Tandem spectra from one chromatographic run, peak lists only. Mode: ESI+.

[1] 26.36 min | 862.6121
817.5090 100
677.6046 15
775.5986 13
844.5374 7
761.5615 6

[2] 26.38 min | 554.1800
311.2948 100
199.1330 80
100.1120 11

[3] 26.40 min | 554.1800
311.2449 100
509.3939 45
491.4218 36
199.1145 34
537.3799 26
536.4321 25
535.7592 17
508.5332 15
473.4642 10
496.3747 8

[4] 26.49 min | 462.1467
445.1191 100
444.3995 19
417.3227 7
399.2828 6
443.4693 6

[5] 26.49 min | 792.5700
184.0734 100
607.5578 35
509.2072 17
465.2360 16
97.1012 8
605.5541 7
606.5427 6
185.0787 6
224.7928 5
423.0582 4

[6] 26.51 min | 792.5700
607.5851 100
605.6250 14
606.5763 12
774.6161 11
651.5563 11

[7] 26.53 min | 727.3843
654.3323 100
669.2681 92
629.6055 87
607.6373 23
653.4301 16
709.6139 15
369.1955 8
667.3619 7
708.8702 7
710.5039 7

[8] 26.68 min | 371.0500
329.0117 100
355.0303 47
259.1472 36
353.1756 30
195.0215 19
295.0058 12
129.0739 12
310.9821 11
147.0672 11
241.1381 9

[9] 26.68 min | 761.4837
184.0734 100
191.1431 24
185.0771 12
151.0757 8
207.1382 7

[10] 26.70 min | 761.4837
716.4462 100
698.4801 79
184.0244 16
660.4203 11
576.5824 10
410.2293 8
743.4972 7
207.0703 7
548.3102 6
604.3293 5

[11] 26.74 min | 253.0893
210.9292 100
235.1636 99
195.0021 84
59.0692 48
193.0455 21
207.2077 18
217.0730 18
197.1169 14
168.9693 10
225.1591 7

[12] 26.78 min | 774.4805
756.5236 100
589.5156 25
184.0070 16
738.5172 13
674.4677 9
676.7091 8
390.3096 6
644.4197 5
633.6633 5
729.5228 5

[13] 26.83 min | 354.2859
103.0734 100
175.0775 71
337.2968 36
267.0361 10

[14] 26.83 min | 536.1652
299.0623 100
281.0517 76
149.0451 58
415.0373 49
344.9768 24
359.0292 18
167.0556 13
221.0847 13
341.0180 10
223.0637 9

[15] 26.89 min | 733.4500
183.9485 100
184.9866 21
715.7852 11
716.6277 8
635.4512 5

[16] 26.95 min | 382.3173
103.0435 100
175.0433 48
337.1551 28
364.3023 27
365.2915 13
322.0624 6
346.3775 4

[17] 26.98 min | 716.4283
698.4388 100
575.5459 74
699.4744 59
671.4357 56
653.6124 50
618.6381 29
658.5144 27
184.1243 26
410.2475 24
531.5502 19

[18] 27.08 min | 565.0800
371.0269 100
547.4012 36
546.3828 18
505.2762 13
548.5442 7
529.3865 7
313.1311 6
435.0638 5
519.6864 5
355.2019 5

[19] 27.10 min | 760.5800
183.9672 100
575.5367 42
505.2065 16
742.5944 15
281.0631 11
282.9988 8
503.1805 8
282.1283 7
429.2463 7
431.1733 6

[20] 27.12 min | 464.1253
447.1439 100
446.3631 86
445.4054 58
419.3631 53
404.3752 15
403.4669 11
428.3637 8
405.4394 7
401.3409 6
113.0907 6

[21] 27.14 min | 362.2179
247.0755 100
99.0888 34
345.2120 29
149.0356 22
265.2041 15
346.1704 8
305.2017 6
195.1388 5
307.2285 5
245.9836 5

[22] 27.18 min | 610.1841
355.0704 100
285.0101 30
221.0845 27
299.0624 19
149.0451 14
281.0514 14
239.0952 14
400.9857 10
415.0371 10
418.9972 8

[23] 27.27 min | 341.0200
323.2345 100
281.2504 43
285.3556 27
299.1794 25
324.9586 23
322.3708 20
296.2221 19
325.9749 19
295.3604 18
283.1436 15

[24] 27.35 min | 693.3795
675.5029 100
578.6040 72
550.6492 67
595.5236 53
505.3822 38
674.7562 36
635.5269 35
184.0955 35
648.5154 35
657.0149 33

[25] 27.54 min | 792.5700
607.5754 100
774.5641 27
606.5831 16
605.6029 12
651.5800 9
608.3021 4

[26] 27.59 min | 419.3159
275.1010 100
127.0279 58
401.2164 53
293.2144 34
148.9719 19
265.1233 16
374.2766 16
373.3016 9
356.1567 9
375.2337 8

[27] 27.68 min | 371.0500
328.9976 100
355.0614 33
353.1712 29
259.1595 27
194.9719 22
295.0388 13
311.1938 10
146.9486 10
129.0118 9
241.1597 8

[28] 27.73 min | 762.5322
577.5637 100
699.4459 23
184.0216 14
744.6167 5

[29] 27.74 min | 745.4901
191.1431 100
184.0734 17
135.0805 13
149.0961 7
163.1485 5

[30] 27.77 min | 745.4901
700.4601 100
644.3700 77
191.0664 46
410.2215 27
588.3468 26
532.2631 26
727.4655 9
699.5225 9
508.3416 7
604.7028 6

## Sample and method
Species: Mus musculus
Instrument: LTQ Orbitrap Velos
Preparation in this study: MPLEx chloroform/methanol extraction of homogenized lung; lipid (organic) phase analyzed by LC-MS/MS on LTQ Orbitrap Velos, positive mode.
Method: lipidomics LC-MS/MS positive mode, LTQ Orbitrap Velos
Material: lung
Time: 1 days
Title: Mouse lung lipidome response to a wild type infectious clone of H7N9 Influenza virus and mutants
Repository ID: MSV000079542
